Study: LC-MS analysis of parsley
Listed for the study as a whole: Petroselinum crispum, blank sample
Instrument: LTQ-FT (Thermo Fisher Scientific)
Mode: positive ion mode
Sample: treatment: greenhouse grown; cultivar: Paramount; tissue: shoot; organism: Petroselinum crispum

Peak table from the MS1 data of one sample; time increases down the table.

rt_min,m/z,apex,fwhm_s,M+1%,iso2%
10.98,296.8036,1.8e5,12,-,-
11.35,464.7359,1.4e5,11,-,-
11.43,542.7313,7.1e5,28,6,46
11.43,626.6926,6.3e5,28,-,-
11.43,628.6910,3.4e5,28,6,22
11.43,712.6520,2.6e5,28,10,24
11.43,878.5771,2.1e5,28,30,83
11.45,290.8471,9.1e5,30,3,25
11.45,458.7697,8.2e5,28,5,39
11.45,710.6539,4.2e5,28,-,-
11.45,206.8859,2.9e5,32,-,-
11.45,794.6154,2.8e5,28,28,78
11.48,374.8083,8.4e5,30,4,32
11.51,206.8855,1.6e5,56,-,-
11.57,302.9879,1.5e5,9,6,-
11.68,185.0322,1.9e5,9,-,-
11.68,381.0791,1.5e5,19,-,-
11.71,331.1012,2.1e5,9,-,-
11.77,147.0759,5.2e5,10,-,-
11.80,613.9242,1.4e5,14,-,-
11.84,293.1452,2.7e6,18,10,1
11.84,585.2830,5.1e5,12,37,-
11.84,147.0765,2.7e5,16,-,-
11.84,581.6120,1.9e5,12,-,-
11.84,526.2203,1.7e5,11,-,-
11.84,650.0332,1.6e5,27,-,-
11.84,964.8279,1.5e5,31,-,-
11.88,147.0759,4.7e5,20,-,-
11.88,843.0979,1.7e5,32,-,-
11.91,489.1920,4.1e5,18,-,-
11.91,581.5760,1.5e5,8,-,-
11.91,526.1913,1.4e5,21,-,-
11.98,651.2440,2.1e5,10,-,-
12.01,581.5984,1.6e5,22,-,-
12.01,491.2072,1.5e5,7,-,-
12.04,490.1758,4.0e5,15,20,7
12.04,258.1099,3.3e5,13,9,-
12.04,652.2279,2.8e5,9,29,-
12.07,492.1914,6.3e5,11,18,-
12.07,148.0599,2.9e5,9,-,-
12.13,148.0603,2.8e5,13,-,-
12.16,183.0854,2.0e5,6,-,-
12.19,330.1390,2.0e5,11,-,-
12.31,183.0856,7.6e5,11,8,2
12.31,221.0419,2.0e5,16,-,-
12.34,365.1647,8.6e5,15,14,2
12.34,183.0861,7.7e5,22,8,2
12.38,183.0863,7.6e5,8,8,2
12.38,345.1386,3.0e5,15,15,-
12.41,383.0946,3.4e5,21,12,8
12.41,689.2695,1.6e5,19,27,-
12.41,362.1653,1.5e5,15,15,-
12.44,652.2284,2.6e5,15,27,5
12.44,887.2625,1.9e5,15,31,6
12.47,543.1315,6.4e5,13,18,7
12.47,522.2023,3.1e5,17,23,-
12.50,685.2385,6.5e5,11,27,-
12.50,687.2540,4.6e5,15,24,-
12.50,525.2020,3.4e5,17,29,-
12.50,1047.3000,2.2e5,11,40,14
12.50,507.1914,1.5e5,15,20,-
12.53,325.1126,6.2e5,13,-,-
12.53,667.2285,3.2e5,11,27,-
12.59,657.2438,1.6e5,13,21,-
12.84,503.2078,1.7e5,8,18,-
12.87,255.0975,1.6e5,10,10,-
12.95,286.0918,1.7e6,12,10,1
12.98,667.2288,1.4e5,19,31,-
13.04,325.1124,2.7e6,19,10,2
13.04,458.1865,6.4e5,13,18,2
13.04,649.2180,5.5e5,15,23,6
13.04,343.1232,3.8e5,20,13,-
13.04,487.1654,3.5e5,19,19,4
13.04,505.1760,1.8e5,20,19,4
13.04,685.2389,1.7e5,32,35,8
13.08,360.1496,9.7e5,31,12,2
13.08,381.0790,9.4e5,36,12,7
13.08,490.1764,1.8e5,20,20,-
13.17,522.2026,2.2e5,34,19,4
13.26,723.1946,3.3e5,26,25,6
13.26,702.2656,3.0e5,26,25,7
13.50,385.1335,4.5e5,15,14,-
13.50,193.0699,2.3e5,16,15,-
13.53,193.0706,3.2e5,15,10,-
13.68,263.0161,6.4e5,16,8,8
13.68,242.0869,3.8e5,19,7,-
13.82,256.0814,7.6e5,10,11,2
13.84,249.0368,2.5e5,8,-,-
13.84,543.1316,1.9e5,8,-,-
13.84,193.0699,1.7e5,10,-,-
13.84,385.1336,1.6e5,8,-,-
13.87,522.2024,3.5e5,8,17,-
13.87,193.0706,2.5e5,10,-,-
13.87,228.1077,2.2e5,8,-,-
13.90,316.1599,3.5e5,8,12,-
13.90,337.0892,2.0e5,8,14,-
13.93,342.1391,4.0e5,5,-,-
13.93,607.2073,3.7e5,9,27,-
13.93,597.2594,3.5e5,7,27,-
13.93,664.1157,2.2e5,9,20,-
13.93,299.1334,2.0e5,10,10,-
13.93,624.2335,1.5e5,7,-,-
13.96,416.2121,1.2e6,8,17,-
13.96,328.1599,5.7e5,8,14,-
13.96,332.1337,3.9e5,8,13,-
13.96,724.2859,2.4e5,8,28,-
13.96,428.2121,1.7e5,8,-,-
13.96,581.6175,1.7e5,13,-,-
13.96,650.0415,1.6e5,8,-,-
13.96,526.2265,1.4e5,11,-,-
13.98,308.0908,2.0e6,9,11,3
13.98,326.1442,5.1e5,9,11,-
13.98,606.2167,4.1e5,9,31,24
13.98,386.2016,4.0e5,7,19,-
13.98,414.1965,3.8e5,7,19,-
13.98,384.1496,3.7e5,6,-,-
13.98,456.1706,3.1e5,6,20,-
13.98,530.1711,2.2e5,7,23,-
13.98,646.1749,2.0e5,7,-,-
13.98,581.6009,1.8e5,17,-,-
13.98,263.0872,1.8e5,11,-,-
13.98,440.1757,1.8e5,6,-,-
13.98,650.0237,1.7e5,16,-,-
13.98,526.2119,1.6e5,19,-,-
13.98,366.1754,1.5e5,7,-,-
14.00,354.1755,4.1e5,7,17,-
14.00,604.2012,2.0e5,6,-,-
14.00,581.6274,1.9e5,11,-,-
14.00,526.2337,1.7e5,9,-,-
14.00,650.0527,1.6e5,5,-,-
14.00,843.0980,1.5e5,15,-,-
14.00,480.4752,1.5e5,11,-,-
14.03,526.2383,1.6e5,11,-,-
14.17,322.1130,1.4e5,17,16,-
14.30,237.0604,1.9e5,21,10,-
14.30,222.0607,1.6e5,13,9,-
14.39,222.0607,1.5e5,15,9,-
14.96,381.0789,1.9e5,83,13,-
15.09,360.1496,3.4e5,95,13,3
15.31,210.0605,1.6e5,21,7,-
20.48,308.0906,1.5e6,7,9,3
20.48,606.2169,2.0e5,7,17,15
20.48,646.1753,1.6e5,10,-,-
20.48,607.2074,1.5e5,7,19,-
20.51,664.1156,1.7e5,7,24,-
24.86,420.1858,2.6e5,12,18,-
26.08,538.1263,1.7e5,98,21,9
26.40,351.1048,1.6e5,16,14,7
26.88,538.1263,4.8e5,12,18,9
27.62,462.1632,2.6e5,28,16,4
27.82,300.1649,5.4e5,14,10,1
27.82,321.0944,1.5e5,17,11,9
27.98,462.1632,3.5e5,12,14,3
28.55,466.1914,1.6e5,12,18,-
28.62,374.2016,5.1e5,14,13,2
28.62,395.1310,3.0e5,16,14,6
29.58,462.2327,5.1e5,20,20,2
29.65,482.2016,1.7e5,12,27,-
29.86,314.1807,2.0e5,18,13,2
30.39,382.2067,7.4e5,15,13,1
30.39,729.3527,4.3e5,12,31,8
30.57,344.1911,5.1e5,18,12,1
30.63,418.2278,8.2e5,30,15,2
30.63,439.1571,4.4e5,35,16,6
31.15,494.1863,3.1e5,19,20,3
31.73,430.1914,1.8e5,31,16,3
32.31,483.1832,7.6e5,25,17,6
32.34,462.2535,2.0e6,25,14,1
32.34,445.2277,1.8e5,21,21,2
32.81,388.2170,1.9e6,18,12,1
32.81,409.1467,4.2e5,27,15,6
32.81,371.1910,1.5e5,15,19,-
32.85,364.1961,8.9e5,19,14,1
33.06,378.1391,1.9e5,15,14,-
33.13,270.1546,1.5e5,29,9,-
33.40,442.1913,4.1e5,27,15,2
33.80,462.2543,2.0e5,29,18,-
33.84,527.2096,6.2e5,22,20,6
33.84,489.2540,1.8e5,18,20,-
33.87,506.2798,1.9e6,22,17,2
33.97,450.1964,8.4e5,25,18,2
33.97,325.1855,2.3e5,17,13,-
34.03,637.2600,1.8e5,15,32,7
34.22,205.0970,2.0e5,10,15,-
34.25,448.2204,4.7e5,18,15,3
34.25,469.1497,4.1e5,18,14,8
34.25,635.2840,2.1e5,12,26,5
34.28,205.0971,2.4e5,10,12,-
34.31,655.2701,6.6e5,14,30,5
34.41,483.2435,1.5e5,12,19,-
34.51,468.2072,6.5e5,19,18,2
34.62,613.1760,5.5e5,24,28,5
34.66,595.1661,2.5e5,20,28,4
34.69,432.2431,4.2e6,16,14,1
34.69,415.2174,2.3e5,15,16,-
34.72,453.1731,4.4e5,26,17,-
34.81,625.1762,4.8e5,16,29,4
34.87,464.1755,2.2e6,28,16,2
34.90,910.3190,4.9e5,22,37,10
34.90,893.2922,2.4e5,24,41,12
